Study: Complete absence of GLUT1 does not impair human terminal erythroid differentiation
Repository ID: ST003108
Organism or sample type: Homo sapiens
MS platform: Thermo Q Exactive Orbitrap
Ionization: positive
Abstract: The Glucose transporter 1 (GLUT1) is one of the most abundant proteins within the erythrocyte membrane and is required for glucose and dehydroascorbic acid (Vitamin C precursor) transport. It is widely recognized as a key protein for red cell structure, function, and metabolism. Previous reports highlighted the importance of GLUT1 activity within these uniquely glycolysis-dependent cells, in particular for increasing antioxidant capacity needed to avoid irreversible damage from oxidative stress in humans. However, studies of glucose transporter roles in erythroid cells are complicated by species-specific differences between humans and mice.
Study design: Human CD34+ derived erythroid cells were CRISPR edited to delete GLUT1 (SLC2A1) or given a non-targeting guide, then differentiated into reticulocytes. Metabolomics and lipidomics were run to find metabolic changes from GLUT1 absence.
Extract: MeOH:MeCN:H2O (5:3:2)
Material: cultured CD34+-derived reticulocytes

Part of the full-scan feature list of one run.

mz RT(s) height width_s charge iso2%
452.394 170 1.5e5 4 1 4
457.349 170 6.7e4 4 1 -
574.482 170 4.0e4 9 1 -
172.956 170 2.8e4 35 - -
480.425 170 8.2e3 4 - -
832.485 170 6.8e3 4 - -
814.554 170 6.5e3 3 - -
800.646 170 6.0e3 8 - -
546.486 170 5.7e3 4 - -
429.240 170 5.7e3 6 - -
637.396 170 5.6e3 7 - -
165.991 170 5.2e3 5 - -
408.368 171 1.5e5 5 1 -
413.323 171 4.9e4 5 1 -
391.341 171 3.9e4 5 1 -
110.522 171 2.5e4 9 - -
195.123 171 2.4e4 5 - -
436.399 171 1.8e4 5 - -
369.297 171 7.1e4 5 1 -
142.111 171 1.3e4 102 - -
502.379 171 5.9e3 3 - -
364.342 172 8.5e4 5 1 -
151.096 172 6.5e4 5 - -
392.373 172 2.6e4 5 - -
354.336 172 1.9e4 2 - -
138.995 172 1.8e4 37 - -
397.724 172 8.4e3 14 - -
336.325 172 7.6e3 2 - -
862.429 172 5.8e3 7 - -
99.056 173 2.3e5 3 - -
85.077 173 1.6e5 3 - -
72.069 173 1.5e5 3 - -
98.072 173 6.2e4 3 - -
123.079 173 5.8e4 3 - -
87.092 173 4.6e4 4 - -
789.523 173 4.0e4 14 - -
97.077 173 3.5e4 3 - -
325.271 173 3.5e4 5 - -
95.061 173 3.1e4 3 - -
96.056 173 2.8e4 3 - -
785.489 173 2.5e4 12 - -
883.531 173 2.3e4 2 - -
107.071 173 2.1e4 5 - -
348.347 173 1.6e4 4 - -
159.969 173 1.6e4 22 - -
152.082 173 1.4e4 4 - -
112.051 173 1.1e4 4 - -
111.056 173 9.4e3 20 - -
197.103 173 8.8e3 4 - -
778.477 173 8.3e3 10 - -
202.109 173 8.3e3 4 - -
117.066 173 7.8e3 5 - -
429.318 173 7.6e3 15 - -
128.951 173 7.5e3 25 - -
242.284 173 6.0e3 6 - -
140.082 173 1.5e5 3 1 -
179.093 173 1.3e5 3 1 -
163.098 173 9.7e4 3 - -
122.071 173 7.6e4 3 - -
126.103 173 5.7e4 4 - -
110.072 173 4.2e4 3 - -
520.339 173 4.2e4 7 1 -
136.087 173 3.8e4 3 - -
137.082 173 2.9e4 3 - -
124.051 173 2.8e4 3 - -
138.066 173 2.4e4 4 - -
120.056 173 2.3e4 3 - -
161.082 173 2.0e4 3 - -
135.079 173 1.6e4 3 - -
96.069 173 1.6e4 3 - -
108.056 173 1.2e4 5 - -
160.074 173 1.1e4 4 - -
107.061 173 1.0e4 5 - -
175.098 173 1.0e4 4 - -
114.103 173 7.0e3 4 - -
194.140 173 7.0e3 3 - -
758.221 173 6.1e3 6 - -
122.964 174 1.2e4 37 - -
595.433 174 8.8e3 2 - -
347.315 174 3.4e4 5 1 -
367.336 174 3.0e4 5 - -
177.113 174 8.1e3 4 - -
132.077 174 5.9e3 4 - -
768.552 175 1.2e5 21 - -
163.990 175 4.3e4 48 - -
833.517 175 3.5e4 2 1 -
828.562 175 2.2e4 2 1 -
368.339 175 1.3e4 6 - -
512.467 175 8.3e3 5 - -
186.981 175 6.3e3 9 - -
884.603 175 6.1e3 4 - -
766.537 175 1.3e5 17 1 -
788.520 175 8.7e4 15 - -
141.959 175 3.1e4 41 - -
810.501 175 3.1e4 10 1 55
110.522 175 2.3e4 2 - -
200.996 175 2.1e4 21 - -
770.560 175 1.6e4 19 - -
99.513 175 1.5e4 42 - -
131.930 175 1.1e4 27 - -
